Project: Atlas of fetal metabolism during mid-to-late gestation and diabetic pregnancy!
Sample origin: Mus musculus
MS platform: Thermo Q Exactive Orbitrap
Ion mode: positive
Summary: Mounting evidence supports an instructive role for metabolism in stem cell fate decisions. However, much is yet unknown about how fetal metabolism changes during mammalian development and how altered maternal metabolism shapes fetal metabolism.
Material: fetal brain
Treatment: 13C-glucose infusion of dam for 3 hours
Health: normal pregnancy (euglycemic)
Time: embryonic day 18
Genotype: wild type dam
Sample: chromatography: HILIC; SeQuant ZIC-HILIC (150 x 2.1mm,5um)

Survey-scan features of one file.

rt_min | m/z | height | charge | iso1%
8.49 | 308.1076 | 1.8e4 | - | -
8.54 | 615.1510 | 1.5e5 | 1 | 32
8.54 | 212.1034 | 1.1e5 | - | -
8.54 | 180.0859 | 7.6e4 | - | -
8.54 | 230.1389 | 7.5e4 | - | -
8.54 | 228.1947 | 7.1e4 | - | -
8.54 | 212.0742 | 6.5e4 | - | -
8.54 | 614.1055 | 5.0e4 | - | -
8.54 | 422.0334 | 4.9e4 | - | -
8.54 | 613.1019 | 3.9e4 | - | -
8.54 | 257.0406 | 3.6e4 | - | -
8.54 | 450.0027 | 3.4e4 | - | -
8.54 | 405.0072 | 2.7e4 | - | -
8.54 | 468.0142 | 2.7e4 | - | -
8.54 | 432.0475 | 2.6e4 | - | -
8.54 | 506.0119 | 2.2e4 | - | -
8.54 | 171.0043 | 2.0e4 | - | -
8.54 | 239.0305 | 1.9e4 | - | -
8.59 | 749.1040 | 2.0e5 | 1 | 28
8.59 | 146.0263 | 1.6e5 | 1 | 15
8.59 | 262.1019 | 1.1e5 | 1 | 21
8.59 | 491.0300 | 1.0e5 | 1 | 22
8.59 | 494.0787 | 9.6e4 | - | -
8.59 | 890.1226 | 9.3e4 | - | -
8.59 | 348.0682 | 8.6e4 | - | -
8.59 | 639.1210 | 7.4e4 | - | -
8.59 | 175.0818 | 7.0e4 | - | -
8.59 | 212.0133 | 4.7e4 | - | -
8.59 | 327.0064 | 3.8e4 | - | -
8.59 | 156.0238 | 2.9e4 | - | -
8.59 | 382.1322 | 2.6e4 | - | -
8.59 | 245.0410 | 2.5e4 | - | -
8.59 | 214.0135 | 2.5e4 | - | -
8.59 | 732.0481 | 2.2e4 | - | -
8.59 | 284.0781 | 1.8e4 | - | -
8.65 | 212.1280 | 1.8e5 | - | -
8.65 | 142.0087 | 1.2e5 | - | -
8.65 | 851.0895 | 1.1e5 | 1 | 33
8.65 | 142.0720 | 7.2e4 | - | -
8.65 | 422.2221 | 5.1e4 | - | -
8.65 | 635.0969 | 5.1e4 | - | -
8.65 | 142.0038 | 4.7e4 | - | -
8.65 | 992.1073 | 3.4e4 | - | -
8.65 | 449.1078 | 3.4e4 | - | -
8.65 | 272.0864 | 2.0e4 | - | -
8.65 | 385.0570 | 2.0e4 | - | -
8.65 | 211.8472 | 1.6e4 | - | -
8.65 | 171.1159 | 1.4e4 | - | -
8.70 | 241.0476 | 2.0e5 | - | -
8.70 | 142.0191 | 1.8e5 | - | -
8.70 | 212.1251 | 1.2e5 | - | -
8.70 | 142.0304 | 1.2e5 | - | -
8.70 | 235.0912 | 1.1e5 | - | -
8.70 | 143.0229 | 9.6e4 | - | -
8.70 | 156.0967 | 7.0e4 | - | -
8.70 | 142.0332 | 6.8e4 | - | -
8.70 | 142.0178 | 5.7e4 | - | -
8.70 | 142.0489 | 4.8e4 | - | -
8.70 | 469.1036 | 3.8e4 | - | -
8.70 | 382.0655 | 3.1e4 | - | -
8.70 | 283.0951 | 3.0e4 | - | -
8.70 | 238.1789 | 2.0e4 | - | -
8.75 | 847.1176 | 1.6e5 | 1 | 16
8.75 | 220.0025 | 1.2e5 | - | -
8.75 | 776.6076 | 1.1e5 | - | -
8.75 | 635.5900 | 9.1e4 | - | -
8.75 | 646.5805 | 7.0e4 | - | -
8.75 | 576.0713 | 6.3e4 | - | -
8.75 | 319.1593 | 6.3e4 | - | -
8.75 | 787.5982 | 5.1e4 | - | -
8.75 | 156.0693 | 5.1e4 | - | -
8.75 | 717.0900 | 4.9e4 | - | -
8.75 | 156.0827 | 4.6e4 | - | -
8.75 | 778.5947 | 4.2e4 | - | -
8.75 | 607.0373 | 3.3e4 | - | -
8.75 | 312.1300 | 3.3e4 | - | -
8.75 | 245.0885 | 2.9e4 | - | -
8.75 | 179.9814 | 2.7e4 | - | -
8.75 | 860.0917 | 2.5e4 | - | -
8.75 | 730.0436 | 2.1e4 | - | -
8.75 | 220.9986 | 1.9e4 | - | -
8.75 | 262.0250 | 1.8e4 | - | -
8.80 | 305.0257 | 1.9e5 | - | -
8.80 | 446.0441 | 1.2e5 | - | -
8.80 | 494.1306 | 7.3e4 | - | -
8.80 | 587.0647 | 7.1e4 | - | -
8.80 | 466.0184 | 6.9e4 | - | -
8.80 | 343.0104 | 6.9e4 | - | -
8.80 | 232.1392 | 6.4e4 | - | -
8.80 | 142.0372 | 5.9e4 | - | -
8.80 | 728.0805 | 5.4e4 | - | -
8.80 | 304.1595 | 4.8e4 | - | -
8.80 | 146.1644 | 4.4e4 | - | -
8.80 | 205.0340 | 4.3e4 | - | -
8.80 | 290.1440 | 4.1e4 | - | -
8.80 | 204.1333 | 3.7e4 | - | -
8.80 | 217.0808 | 3.6e4 | - | -
8.80 | 423.1806 | 3.0e4 | - | -
8.80 | 246.0477 | 3.0e4 | - | -
8.80 | 205.0213 | 2.7e4 | - | -
8.80 | 282.9943 | 2.7e4 | - | -
8.80 | 869.0964 | 2.4e4 | - | -
8.80 | 284.0408 | 1.8e4 | - | -
8.80 | 191.1382 | 1.6e4 | - | -
8.86 | 233.1484 | 1.2e5 | - | -
8.86 | 142.0449 | 1.1e5 | - | -
8.86 | 142.0703 | 7.8e4 | - | -
8.86 | 157.0732 | 7.4e4 | - | -
8.86 | 349.0525 | 6.1e4 | - | -
8.86 | 219.1328 | 5.0e4 | - | -
8.86 | 142.0129 | 4.9e4 | - | -
8.86 | 468.1192 | 4.9e4 | - | -
8.86 | 277.0950 | 4.6e4 | - | -
8.86 | 141.9823 | 3.8e4 | - | -
8.86 | 364.0916 | 3.3e4 | - | -
8.86 | 142.0397 | 2.9e4 | - | -
8.86 | 156.1280 | 2.8e4 | - | -
8.86 | 409.1194 | 2.8e4 | - | -
8.86 | 120.9657 | 2.0e4 | - | -
8.86 | 270.1467 | 1.6e4 | - | -
8.86 | 224.1271 | 1.3e4 | - | -
8.91 | 663.0568 | 1.0e5 | - | -
8.91 | 247.1388 | 6.1e4 | - | -
8.91 | 262.1379 | 4.3e4 | - | -
8.91 | 156.0566 | 3.4e4 | - | -
8.91 | 184.0935 | 2.6e4 | - | -
8.91 | 559.1548 | 2.1e4 | - | -
8.91 | 590.1260 | 1.9e4 | - | -
8.91 | 156.0850 | 1.5e4 | - | -
8.96 | 335.0717 | 1.2e5 | 1 | 14
8.96 | 149.0825 | 1.1e5 | - | -
8.96 | 221.0757 | 8.2e4 | - | -
8.96 | 422.9763 | 5.7e4 | - | -
8.96 | 212.1136 | 4.8e4 | - | -
8.96 | 545.9841 | 4.5e4 | - | -
8.96 | 465.0757 | 3.9e4 | - | -
8.96 | 522.0387 | 3.9e4 | - | -
8.96 | 209.0582 | 3.4e4 | - | -
8.96 | 476.0903 | 3.3e4 | - | -
8.96 | 305.1072 | 3.0e4 | - | -
8.96 | 380.1560 | 2.9e4 | - | -
8.96 | 84.0437 | 1.9e4 | - | -
8.96 | 308.0338 | 1.5e4 | - | -
9.01 | 233.1119 | 1.1e5 | - | -
9.01 | 248.0863 | 7.4e4 | - | -
9.01 | 543.0722 | 7.3e4 | - | -
9.01 | 271.1036 | 7.0e4 | - | -
9.01 | 639.1210 | 6.9e4 | - | -
9.01 | 88.1122 | 5.2e4 | - | -
9.01 | 705.9370 | 5.0e4 | - | -
9.01 | 522.2002 | 4.8e4 | - | -
9.01 | 212.1106 | 4.5e4 | - | -
9.01 | 308.0709 | 3.6e4 | - | -
9.01 | 308.1471 | 3.6e4 | - | -
9.01 | 308.1052 | 3.5e4 | - | -
9.01 | 188.1748 | 3.5e4 | - | -
9.01 | 270.0628 | 3.2e4 | - | -
9.01 | 184.0843 | 2.8e4 | - | -
9.01 | 329.1547 | 2.8e4 | - | -
9.01 | 291.1105 | 2.3e4 | - | -
9.01 | 403.0021 | 2.0e4 | - | -
9.01 | 500.9656 | 1.8e4 | - | -
9.01 | 136.0962 | 1.7e4 | - | -
9.06 | 588.0835 | 1.9e5 | - | -
9.06 | 205.0809 | 1.6e5 | - | -
9.06 | 389.1295 | 1.0e5 | - | -
9.06 | 106.0498 | 8.4e4 | - | -
9.06 | 299.9683 | 5.6e4 | - | -
9.06 | 706.2233 | 5.0e4 | - | -
9.06 | 112.0503 | 4.2e4 | - | -
9.06 | 729.1008 | 4.1e4 | - | -
9.06 | 216.0620 | 3.5e4 | - | -
9.06 | 457.9233 | 3.5e4 | - | -
9.06 | 279.6845 | 3.5e4 | - | -
9.06 | 261.9837 | 3.4e4 | - | -
9.06 | 122.0808 | 2.8e4 | - | -
9.06 | 202.9760 | 2.6e4 | - | -
9.06 | 136.0509 | 2.2e4 | - | -
9.06 | 233.0578 | 1.7e4 | - | -
9.06 | 152.0732 | 1.7e4 | - | -
9.06 | 468.2415 | 1.4e4 | - | -
9.06 | 77.0217 | 1.4e4 | - | -
9.11 | 212.1250 | 1.9e5 | - | -
9.11 | 212.0858 | 1.9e5 | - | -
9.11 | 285.1194 | 1.4e5 | - | -
9.11 | 184.0657 | 9.6e4 | - | -
9.11 | 617.8198 | 7.8e4 | 2 | 59
9.11 | 98.9841 | 6.8e4 | - | -
9.11 | 151.0698 | 5.5e4 | - | -
9.11 | 181.0698 | 5.1e4 | - | -
9.11 | 562.1516 | 5.0e4 | - | -
9.11 | 706.0794 | 4.9e4 | - | -
9.11 | 706.3658 | 4.9e4 | - | -
9.11 | 330.0726 | 4.6e4 | - | -
9.11 | 379.9340 | 4.5e4 | - | -
9.11 | 405.0636 | 4.1e4 | - | -
9.11 | 207.0046 | 3.9e4 | - | -
9.11 | 545.0413 | 3.8e4 | - | -
9.11 | 179.0477 | 3.7e4 | - | -
9.11 | 618.4463 | 3.7e4 | - | -
